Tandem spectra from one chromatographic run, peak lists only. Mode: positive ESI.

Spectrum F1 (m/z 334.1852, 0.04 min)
++++, over 50%	317.240 / 171.005
+++, 20 to 50%	97.059 / 100.977 / 316.338 / 148.981 / 112.955 / 169.060 / 167.080 / 299.132 / 98.999 / 115.077 / 109.047
++, 5 to 20%	122.952 / 157.145 / 140.949 / 204.072 / 155.167

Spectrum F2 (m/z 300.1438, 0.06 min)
++++, over 50%	283.100
+++, 20 to 50%	282.107
++, 5 to 20%	254.024 / 264.141 / 265.119 / 240.164 / 255.131
+, up to 5%	242.156 / 197.082 / 237.108 / 211.125 / 212.195 / 256.138 / 122.954 / 258.090 / 154.916 / 239.203 / 226.049

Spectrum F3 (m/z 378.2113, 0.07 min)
++++, over 50%	99.044 / 97.064
+++, 20 to 50%	115.075 / 101.059 / 141.091 / 178.994 / 360.193 / 197.163 / 164.936 / 110.953 / 171.210
++, 5 to 20%	151.980

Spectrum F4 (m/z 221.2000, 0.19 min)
++++, over 50%	203.056
+++, 20 to 50%	175.086 / 163.134 / 193.086
++, 5 to 20%	179.071 / 161.079 / 177.148 / 139.054 / 113.063 / 133.088 / 185.108
+, up to 5%	161.970 / 164.913 / 137.058 / 111.042 / 123.129 / 178.160 / 121.072

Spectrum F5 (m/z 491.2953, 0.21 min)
++++, over 50%	473.234
+++, 20 to 50%	474.377 / 431.195 / 433.337 / 455.385
++, 5 to 20%	445.289 / 417.299 / 447.170 / 403.240 / 429.214 / 329.228 / 409.065 / 361.156 / 456.319 / 343.144 / 393.440 / 399.346 / 285.236

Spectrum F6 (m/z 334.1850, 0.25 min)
++++, over 50%	317.097
+++, 20 to 50%	171.041 / 97.068 / 101.046 / 169.096 / 113.013 / 316.177 / 114.945 / 149.089
++, 5 to 20%	109.023 / 157.021 / 299.192 / 167.017 / 99.011 / 110.998 / 155.040 / 123.102 / 204.111

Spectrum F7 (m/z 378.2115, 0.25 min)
++++, over 50%	99.044 / 97.064 / 141.091 / 115.075 / 360.187
+++, 20 to 50%	111.080 / 101.059 / 111.043 / 125.059 / 313.686 / 191.771

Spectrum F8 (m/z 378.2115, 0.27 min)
++++, over 50%	360.174 / 361.149
+++, 20 to 50%	122.969 / 115.026 / 343.261 / 97.094
++, 5 to 20%	101.064 / 248.132 / 98.917 / 113.051 / 318.166 / 157.044 / 315.204 / 153.072 / 336.260 / 334.183 / 171.098 / 222.161

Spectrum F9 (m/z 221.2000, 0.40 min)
++++, over 50%	203.125
+++, 20 to 50%	175.212
++, 5 to 20%	162.938 / 161.103 / 193.010 / 125.097 / 113.145 / 177.134 / 151.111 / 165.171 / 179.163 / 111.060
+, up to 5%	185.171 / 133.107 / 109.085 / 121.048 / 123.152 / 159.135

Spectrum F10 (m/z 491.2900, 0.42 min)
++++, over 50%	473.119
+++, 20 to 50%	474.273 / 433.256
++, 5 to 20%	403.083 / 431.156 / 447.207 / 252.296 / 456.222 / 361.346 / 415.298 / 305.134 / 371.202 / 393.158 / 387.230 / 455.290 / 379.368 / 315.165 / 397.311

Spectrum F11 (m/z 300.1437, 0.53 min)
++++, over 50%	283.208
+++, 20 to 50%	282.265
++, 5 to 20%	255.138 / 223.245 / 254.286 / 265.176 / 281.311 / 240.244 / 284.165
+, up to 5%	258.240 / 109.126 / 170.054 / 226.181 / 158.991 / 123.135 / 106.073 / 253.248 / 237.125

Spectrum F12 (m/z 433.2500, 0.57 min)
++++, over 50%	415.228 / 416.271
+++, 20 to 50%	289.192
++, 5 to 20%	375.309 / 321.151 / 275.143 / 397.687 / 398.336 / 373.162 / 141.064 / 313.144 / 322.994 / 127.097 / 387.345 / 370.109 / 329.268 / 345.219 / 243.112

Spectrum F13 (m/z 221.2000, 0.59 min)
++++, over 50%	203.143
+++, 20 to 50%	175.150
++, 5 to 20%	161.128 / 163.141 / 179.163 / 193.093
+, up to 5%	203.928 / 185.149 / 123.047 / 111.059 / 147.116 / 165.056 / 133.132 / 137.165 / 157.113 / 99.113 / 177.140 / 108.997

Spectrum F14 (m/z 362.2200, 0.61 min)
++++, over 50%	345.158
+++, 20 to 50%	344.309 / 327.204
++, 5 to 20%	99.058 / 157.077 / 113.016 / 101.072 / 97.014 / 317.016 / 232.126 / 285.189 / 123.037 / 180.989 / 115.057 / 299.115 / 153.056
+, up to 5%	215.133 / 302.322

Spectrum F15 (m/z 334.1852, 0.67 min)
++++, over 50%	317.096 / 101.059
+++, 20 to 50%	316.256 / 114.963 / 169.078 / 97.107 / 148.989 / 299.187 / 170.924 / 112.908 / 167.056 / 109.047 / 110.947 / 98.948
++, 5 to 20%	123.049 / 157.040 / 124.905 / 204.077

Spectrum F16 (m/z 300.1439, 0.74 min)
++++, over 50%	283.165
+++, 20 to 50%	282.218
++, 5 to 20%	254.201 / 265.177 / 240.205 / 123.135
+, up to 5%	240.984 / 264.152 / 268.230 / 259.089 / 271.203 / 255.133 / 281.343 / 211.076 / 212.085 / 95.045 / 253.190 / 242.286

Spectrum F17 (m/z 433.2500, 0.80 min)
++++, over 50%	416.250 / 415.308
+++, 20 to 50%	320.964 / 373.188
++, 5 to 20%	345.297 / 375.055 / 389.202 / 141.073 / 275.135 / 127.112 / 289.178 / 398.155 / 397.336 / 322.908 / 153.047 / 293.102 / 99.092 / 243.112

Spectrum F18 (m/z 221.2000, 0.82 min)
++++, over 50%	203.122
+++, 20 to 50%	161.203 / 175.068 / 193.164 / 179.201
++, 5 to 20%	163.113 / 148.965 / 147.185 / 109.023 / 135.096 / 188.935 / 112.996 / 111.060 / 136.959
+, up to 5%	165.154 / 143.134 / 119.031 / 145.071

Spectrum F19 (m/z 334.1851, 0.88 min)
++++, over 50%	317.114
+++, 20 to 50%	101.053 / 316.285 / 171.079 / 169.011 / 299.154 / 113.018 / 149.031 / 97.067 / 114.956 / 167.002 / 110.973 / 108.987
++, 5 to 20%	156.991 / 98.992 / 141.012 / 123.034 / 271.176

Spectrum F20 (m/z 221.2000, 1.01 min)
++++, over 50%	203.084
+++, 20 to 50%	179.052 / 161.056 / 175.111
++, 5 to 20%	163.148 / 193.135 / 177.190 / 204.151 / 165.179 / 113.045 / 202.111 / 149.172 / 125.029
+, up to 5%	137.065 / 133.129 / 186.018 / 111.038 / 95.082

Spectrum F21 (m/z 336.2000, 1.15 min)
++++, over 50%	319.110 / 318.226
+++, 20 to 50%	301.226 / 115.117 / 97.087 / 99.025
++, 5 to 20%	300.249 / 273.185 / 123.043 / 201.088 / 285.177 / 109.115 / 276.252 / 260.226 / 113.064 / 251.131 / 137.149 / 101.004

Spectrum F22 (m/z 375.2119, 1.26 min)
++++, over 50%	357.361 / 358.296
+++, 20 to 50%	356.651 / 315.210 / 340.272 / 271.226 / 255.146 / 329.247
++, 5 to 20%	317.250 / 347.380 / 270.067 / 331.253 / 312.876 / 217.161 / 339.374 / 123.029 / 285.357 / 333.146

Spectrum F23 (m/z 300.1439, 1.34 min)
++++, over 50%	283.167
+++, 20 to 50%	282.255
++, 5 to 20%	254.216 / 255.163 / 264.245 / 265.055
+, up to 5%	225.146 / 215.115 / 240.145 / 137.074 / 258.195 / 226.150 / 284.047 / 95.093 / 268.171 / 237.144 / 200.855 / 257.102

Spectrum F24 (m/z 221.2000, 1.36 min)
++++, over 50%	203.169
+++, 20 to 50%	163.157 / 175.184 / 179.202
++, 5 to 20%	177.060 / 161.211 / 193.217 / 125.064 / 109.062 / 204.165 / 162.145 / 113.019
+, up to 5%	165.078 / 111.098 / 180.086 / 133.101 / 157.109 / 136.945

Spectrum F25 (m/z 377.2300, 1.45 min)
++++, over 50%	123.081 / 216.137 / 359.173 / 317.138 / 357.070 / 359.261
+++, 20 to 50%	90.896 / 177.783 / 137.034 / 284.008

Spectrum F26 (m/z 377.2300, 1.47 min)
++++, over 50%	359.245
+++, 20 to 50%	317.080 / 342.201 / 360.224
++, 5 to 20%	341.291 / 195.141 / 319.043 / 331.249 / 295.188 / 303.055 / 288.702 / 335.182 / 315.151 / 263.070 / 267.158 / 277.174 / 197.082 / 249.158

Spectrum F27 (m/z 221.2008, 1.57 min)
++++, over 50%	203.077
+++, 20 to 50%	163.080 / 179.133
++, 5 to 20%	175.184 / 177.050 / 193.125 / 165.099 / 204.036 / 161.020 / 113.056 / 185.196 / 135.063 / 189.010 / 133.032 / 125.108 / 123.034 / 195.067 / 111.127

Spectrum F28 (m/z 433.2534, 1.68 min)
++++, over 50%	415.119 / 416.163
+++, 20 to 50%	373.044 / 289.111
++, 5 to 20%	375.148 / 387.243 / 275.084 / 320.738 / 397.096 / 357.151 / 127.048 / 398.312 / 99.052 / 388.240 / 141.061 / 322.980 / 389.179 / 245.138

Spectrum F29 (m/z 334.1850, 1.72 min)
++++, over 50%	317.124
+++, 20 to 50%	171.058 / 96.995 / 316.327 / 101.012 / 115.033 / 169.017 / 167.021 / 149.099 / 111.043 / 99.060 / 109.014 / 157.073 / 112.927
++, 5 to 20%	299.238 / 155.037 / 122.936 / 257.034

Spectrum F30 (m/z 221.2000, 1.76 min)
++++, over 50%	203.073
+++, 20 to 50%	175.169 / 161.137
++, 5 to 20%	163.051 / 179.092 / 193.159 / 203.813 / 121.035 / 122.953 / 147.042 / 185.072
+, up to 5%	159.062 / 177.072 / 109.074 / 136.999 / 135.033 / 119.100 / 126.982

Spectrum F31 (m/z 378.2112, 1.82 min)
++++, over 50%	360.144 / 361.156
+++, 20 to 50%	343.261 / 97.082 / 114.967 / 111.070 / 99.041 / 157.092 / 141.059 / 112.979
++, 5 to 20%	101.138 / 123.077 / 142.076 / 138.160 / 137.128 / 315.190 / 95.107 / 320.128

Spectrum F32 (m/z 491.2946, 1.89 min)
++++, over 50%	473.316
+++, 20 to 50%	474.322 / 433.286 / 431.220 / 456.182
++, 5 to 20%	371.260 / 472.517 / 429.292 / 447.529 / 403.200 / 359.203 / 446.778 / 329.285 / 445.346 / 361.220 / 455.255 / 413.427 / 397.419

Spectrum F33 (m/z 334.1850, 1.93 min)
++++, over 50%	317.158
+++, 20 to 50%	97.006 / 171.034 / 100.989 / 112.958 / 169.101 / 149.003 / 316.248 / 114.989 / 98.970 / 123.024 / 167.077 / 110.989
++, 5 to 20%	109.031 / 299.236 / 204.137 / 125.019 / 157.098

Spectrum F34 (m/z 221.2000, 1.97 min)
++++, over 50%	203.217
+++, 20 to 50%	161.049
++, 5 to 20%	163.149 / 179.214 / 185.083 / 193.097 / 177.105 / 159.164
+, up to 5%	137.058 / 125.098 / 147.070 / 111.016 / 96.956 / 151.085 / 157.106 / 178.090 / 113.087 / 173.068

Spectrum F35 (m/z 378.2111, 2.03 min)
++++, over 50%	360.192 / 361.098
+++, 20 to 50%	111.095 / 114.926 / 123.077 / 113.012 / 99.087
++, 5 to 20%	343.075 / 100.985 / 156.968 / 248.177 / 318.081 / 97.087 / 315.123 / 155.016 / 320.130 / 171.057 / 265.079

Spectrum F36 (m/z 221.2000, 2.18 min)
++++, over 50%	203.098
+++, 20 to 50%	175.202 / 163.075 / 161.109 / 179.041
++, 5 to 20%	193.236 / 137.050 / 151.114 / 109.079 / 149.049 / 111.111 / 165.087 / 179.883 / 147.089 / 113.073 / 125.027 / 159.112
+, up to 5%	139.009

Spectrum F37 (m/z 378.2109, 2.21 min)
++++, over 50%	144.063 / 99.044 / 97.064 / 123.080 / 113.059 / 141.091 / 115.075 / 101.059
+++, 20 to 50%	131.070 / 360.211 / 360.287 / 279.979 / 104.107 / 120.155 / 149.052 / 163.072 / 253.968 / 201.027

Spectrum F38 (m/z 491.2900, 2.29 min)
++++, over 50%	371.162 / 164.920
+++, 20 to 50%	123.080
++, 5 to 20%	133.086 / 113.059 / 329.159 / 137.057 / 403.197 / 255.118 / 213.056 / 299.104 / 155.104 / 429.408 / 159.060 / 192.191 / 219.027

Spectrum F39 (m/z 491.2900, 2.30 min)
++++, over 50%	473.213
+++, 20 to 50%	474.330 / 371.149
++, 5 to 20%	431.304 / 456.203 / 433.317 / 455.421 / 403.308 / 428.390 / 445.415 / 252.184 / 457.407 / 446.297 / 429.388 / 417.237 / 430.508 / 393.173 / 345.136

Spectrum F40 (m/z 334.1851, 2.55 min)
++++, over 50%	317.127 / 101.029 / 171.133
+++, 20 to 50%	115.085 / 113.019 / 316.194 / 167.089 / 97.005 / 169.027 / 149.086 / 157.014 / 109.071 / 122.976
++, 5 to 20%	99.083 / 299.097 / 155.064 / 257.240 / 127.028

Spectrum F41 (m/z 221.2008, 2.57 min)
++++, over 50%	203.131
+++, 20 to 50%	161.198 / 179.052 / 175.164
++, 5 to 20%	193.228 / 163.203 / 113.073 / 147.179 / 159.063 / 123.064 / 133.122 / 164.974 / 109.138
+, up to 5%	121.037 / 149.013 / 162.072 / 181.216 / 137.044

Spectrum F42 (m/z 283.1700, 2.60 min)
++++, over 50%	133.086
+++, 20 to 50%	177.112
++, 5 to 20%	209.078 / 123.080 / 239.149 / 195.123 / 265.142 / 265.104
+, up to 5%	195.099 / 104.992 / 123.041 / 113.059 / 151.096 / 225.111 / 137.096 / 247.168 / 265.211 / 265.178

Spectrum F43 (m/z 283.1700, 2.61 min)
++++, over 50%	177.081 / 133.023 / 265.130 / 89.043
+++, 20 to 50%	195.072
++, 5 to 20%	239.189 / 237.216 / 221.081 / 209.106 / 247.250 / 223.197 / 123.009 / 225.225 / 169.062
+, up to 5%	155.049 / 266.163 / 185.099 / 251.243

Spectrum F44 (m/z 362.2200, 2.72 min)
++++, over 50%	345.177
+++, 20 to 50%	344.277 / 99.082
++, 5 to 20%	327.230 / 157.159 / 97.047 / 285.149 / 281.091 / 275.147 / 113.028 / 343.364 / 101.045 / 309.241 / 303.069 / 141.049 / 318.163 / 317.178 / 264.241

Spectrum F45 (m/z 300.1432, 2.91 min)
++++, over 50%	283.235
+++, 20 to 50%	282.202
++, 5 to 20%	264.270 / 203.162 / 237.024
+, up to 5%	255.206 / 254.209 / 194.164 / 272.199 / 172.997 / 240.094 / 259.033 / 271.188 / 195.244 / 258.291 / 238.179 / 218.095 / 256.291

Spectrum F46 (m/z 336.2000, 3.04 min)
++++, over 50%	318.270 / 319.255
+++, 20 to 50%	301.214 / 123.042 / 115.072
++, 5 to 20%	139.081 / 169.061 / 97.086 / 295.149 / 291.343 / 101.090 / 98.992 / 113.019 / 294.254 / 269.284 / 201.115 / 261.269 / 271.174

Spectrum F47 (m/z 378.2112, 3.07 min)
++++, over 50%	360.307 / 361.281
+++, 20 to 50%	98.988 / 123.080 / 97.082
++, 5 to 20%	111.066 / 113.064 / 315.248 / 101.082 / 115.033 / 141.115 / 109.095 / 157.145 / 343.289 / 248.172 / 121.067 / 292.005 / 318.198

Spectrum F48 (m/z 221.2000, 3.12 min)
++++, over 50%	203.144
++, 5 to 20%	193.159 / 179.210 / 161.127 / 163.059 / 125.064 / 113.047 / 165.204 / 121.124 / 137.073 / 151.112 / 204.188 / 123.165 / 111.097
+, up to 5%	177.193 / 147.020 / 133.155 / 109.060

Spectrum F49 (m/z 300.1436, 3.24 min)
++++, over 50%	283.196
+++, 20 to 50%	282.274
++, 5 to 20%	212.123 / 240.138 / 254.306 / 255.088
+, up to 5%	237.243 / 203.205 / 218.194 / 181.113 / 206.199 / 190.195 / 258.327 / 197.197 / 96.045 / 225.167 / 210.160 / 201.103

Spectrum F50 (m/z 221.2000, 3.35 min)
++++, over 50%	203.175
+++, 20 to 50%	161.080 / 163.027 / 175.104
++, 5 to 20%	179.120 / 193.154 / 111.045 / 149.970 / 135.103 / 177.179 / 108.993 / 163.866 / 125.050 / 178.072
+, up to 5%	113.064 / 137.063 / 145.116 / 150.976

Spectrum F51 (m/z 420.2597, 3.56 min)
++++, over 50%	403.306
+++, 20 to 50%	361.192 / 363.158
++, 5 to 20%	333.200 / 385.320 / 404.307 / 379.285 / 386.294 / 375.218 / 235.099 / 293.236 / 393.390 / 279.306 / 362.189 / 217.231 / 317.310 / 163.042 / 251.195

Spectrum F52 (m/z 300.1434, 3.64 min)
++++, over 50%	283.145
+++, 20 to 50%	282.050
++, 5 to 20%	265.174 / 255.247 / 254.281
+, up to 5%	241.025 / 226.024 / 212.110 / 264.183 / 179.153 / 237.165 / 123.031 / 240.172 / 205.163 / 258.044 / 169.020 / 199.036 / 185.168

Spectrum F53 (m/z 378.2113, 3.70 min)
++++, over 50%	361.199 / 360.257
+++, 20 to 50%	315.281 / 343.157 / 248.068 / 99.055 / 157.028 / 114.989 / 112.962
++, 5 to 20%	101.131 / 139.064 / 123.104 / 337.167 / 333.277 / 97.063 / 142.066 / 342.206 / 85.085

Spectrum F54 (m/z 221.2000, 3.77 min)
++++, over 50%	203.087
+++, 20 to 50%	179.146 / 175.074
++, 5 to 20%	163.009 / 165.047 / 161.134 / 193.144 / 151.154 / 177.041 / 112.990 / 142.944 / 147.026 / 132.975 / 122.931
+, up to 5%	119.149 / 184.905 / 158.994 / 135.094

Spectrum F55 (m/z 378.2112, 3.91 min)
++++, over 50%	361.199 / 360.117
+++, 20 to 50%	99.019 / 114.979 / 156.961 / 113.035 / 111.123 / 97.030 / 317.965 / 333.222
++, 5 to 20%	123.026 / 343.263 / 101.105 / 248.016 / 140.973 / 168.960 / 318.922 / 355.212

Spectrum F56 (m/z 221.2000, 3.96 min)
++++, over 50%	203.121
+++, 20 to 50%	175.153 / 161.122 / 179.088
++, 5 to 20%	163.159 / 193.090 / 137.070 / 133.020 / 165.024 / 151.158 / 109.095 / 139.019 / 97.006
+, up to 5%	125.016 / 176.944 / 203.992 / 199.194 / 95.106

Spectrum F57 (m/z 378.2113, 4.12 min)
++++, over 50%	360.164 / 361.132 / 343.167
+++, 20 to 50%	123.048 / 248.157 / 97.046 / 99.043 / 114.945 / 112.975 / 333.146 / 111.051
++, 5 to 20%	101.049 / 318.075 / 156.923 / 342.150 / 85.064 / 83.080 / 151.029

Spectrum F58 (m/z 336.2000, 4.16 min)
++++, over 50%	318.310 / 319.217
+++, 20 to 50%	301.329 / 123.013 / 97.129
++, 5 to 20%	278.165 / 115.096 / 101.075 / 130.869 / 139.001 / 248.303 / 95.067 / 273.235 / 169.141 / 107.129 / 109.094 / 137.167 / 276.248

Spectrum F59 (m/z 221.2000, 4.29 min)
++++, over 50%	203.149
++, 5 to 20%	179.171 / 175.116 / 161.115 / 111.048 / 163.139 / 125.080 / 147.114 / 193.166 / 137.160 / 204.126
+, up to 5%	165.215 / 113.021 / 159.060 / 149.143 / 151.151 / 123.071 / 97.105

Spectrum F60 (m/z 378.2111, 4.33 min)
++++, over 50%	360.279 / 361.269
+++, 20 to 50%	97.125 / 157.074 / 343.221 / 115.060 / 318.232 / 123.044 / 113.046 / 98.991
++, 5 to 20%	248.117 / 342.077 / 111.052 / 171.031 / 141.078 / 100.986 / 327.256 / 121.041

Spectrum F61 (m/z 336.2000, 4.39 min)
++++, over 50%	318.201 / 319.142
+++, 20 to 50%	301.153 / 276.141 / 123.044 / 115.094
++, 5 to 20%	291.213 / 169.071 / 294.137 / 130.962 / 269.237 / 251.203 / 277.072 / 171.037 / 278.168 / 172.939 / 101.081 / 272.164

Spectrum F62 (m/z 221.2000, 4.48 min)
++++, over 50%	203.129
+++, 20 to 50%	175.172 / 163.186
++, 5 to 20%	193.081 / 111.099 / 125.100 / 113.058 / 165.135 / 179.065 / 204.052 / 177.094
+, up to 5%	149.129 / 119.066 / 137.056 / 147.111 / 121.038 / 189.130 / 133.069

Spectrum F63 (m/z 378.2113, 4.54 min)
++++, over 50%	360.165 / 361.073
+++, 20 to 50%	123.014 / 318.187 / 248.233 / 99.059 / 343.186 / 320.209 / 115.092
++, 5 to 20%	111.074 / 157.073 / 113.018 / 141.106 / 315.229 / 319.239 / 95.092 / 125.113 / 153.159

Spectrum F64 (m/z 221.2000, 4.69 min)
++++, over 50%	203.082
++, 5 to 20%	175.055 / 179.223 / 161.110 / 162.967 / 193.166 / 147.015 / 133.079 / 177.098
+, up to 5%	159.178 / 135.083 / 108.982 / 180.058 / 137.003 / 136.120 / 204.167 / 125.001 / 105.088

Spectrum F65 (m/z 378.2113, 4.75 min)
++++, over 50%	360.254
+++, 20 to 50%	361.207 / 123.029 / 99.030 / 115.048 / 97.028 / 113.042 / 343.222 / 157.087
++, 5 to 20%	318.172 / 141.039 / 301.259 / 101.051 / 139.108 / 85.082 / 111.040 / 342.306 / 124.093

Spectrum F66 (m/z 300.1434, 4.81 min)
++++, over 50%	283.252 / 282.164
++, 5 to 20%	264.035 / 240.142 / 237.114 / 254.288 / 236.277 / 258.222
+, up to 5%	255.260 / 181.202 / 170.172 / 199.172 / 284.248 / 223.159 / 268.257 / 149.172 / 257.211 / 212.206

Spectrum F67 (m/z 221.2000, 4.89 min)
++++, over 50%	203.104
+++, 20 to 50%	163.144
++, 5 to 20%	165.083 / 179.127 / 161.183 / 193.235 / 175.211 / 109.081 / 149.063 / 137.092
+, up to 5%	179.964 / 177.198 / 113.131 / 148.112 / 136.122 / 204.146 / 134.940 / 123.050

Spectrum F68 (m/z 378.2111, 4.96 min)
++++, over 50%	361.297 / 360.222
+++, 20 to 50%	343.239 / 115.095 / 99.012 / 248.257 / 123.116 / 141.057 / 113.026 / 157.162 / 95.097
++, 5 to 20%	97.082 / 101.086 / 318.201 / 171.217 / 125.034 / 231.142 / 137.139

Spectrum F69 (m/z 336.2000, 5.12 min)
++++, over 50%	318.133 / 319.095
+++, 20 to 50%	114.973 / 301.218
++, 5 to 20%	222.073 / 123.094 / 97.034 / 100.932 / 137.074 / 277.121 / 276.057 / 130.966 / 140.953 / 110.989 / 260.720 / 284.993 / 262.124 / 272.976

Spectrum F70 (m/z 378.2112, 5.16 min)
++++, over 50%	360.227 / 361.283
+++, 20 to 50%	99.048 / 157.013 / 114.992 / 343.276
++, 5 to 20%	113.022 / 140.989 / 123.148 / 111.099 / 97.123 / 318.289 / 101.082 / 95.068 / 248.141 / 311.330 / 320.377 / 315.236

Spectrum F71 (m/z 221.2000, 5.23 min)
++++, over 50%	203.105
+++, 20 to 50%	161.119 / 175.152
++, 5 to 20%	179.197 / 165.075 / 163.111 / 177.133 / 193.202 / 162.052 / 109.131 / 111.093 / 133.116 / 119.090 / 137.080
+, up to 5%	135.153 / 125.001 / 136.120 / 122.962

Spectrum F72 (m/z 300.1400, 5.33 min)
++++, over 50%	283.195
+++, 20 to 50%	282.151
++, 5 to 20%	265.057
+, up to 5%	240.185 / 242.007 / 171.174 / 255.273 / 237.223 / 241.037 / 264.276 / 180.173 / 254.180 / 167.080 / 194.164 / 226.937 / 188.037 / 272.216 / 258.138

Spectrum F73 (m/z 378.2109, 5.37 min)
++++, over 50%	361.253 / 360.325
+++, 20 to 50%	99.050 / 343.317 / 112.976 / 141.072 / 115.084 / 123.135 / 111.125 / 318.030
++, 5 to 20%	143.051 / 157.158 / 248.202 / 342.404 / 346.347 / 315.394 / 109.103 / 85.095

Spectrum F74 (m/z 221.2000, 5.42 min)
++++, over 50%	203.084
+++, 20 to 50%	193.156
++, 5 to 20%	175.111 / 163.159 / 121.065 / 160.938 / 179.150 / 113.066 / 109.087 / 204.074 / 125.075 / 165.067 / 151.148 / 145.167 / 176.893 / 148.984
+, up to 5%	147.121 / 146.108

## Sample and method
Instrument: LTQ Velos ETD
Sample: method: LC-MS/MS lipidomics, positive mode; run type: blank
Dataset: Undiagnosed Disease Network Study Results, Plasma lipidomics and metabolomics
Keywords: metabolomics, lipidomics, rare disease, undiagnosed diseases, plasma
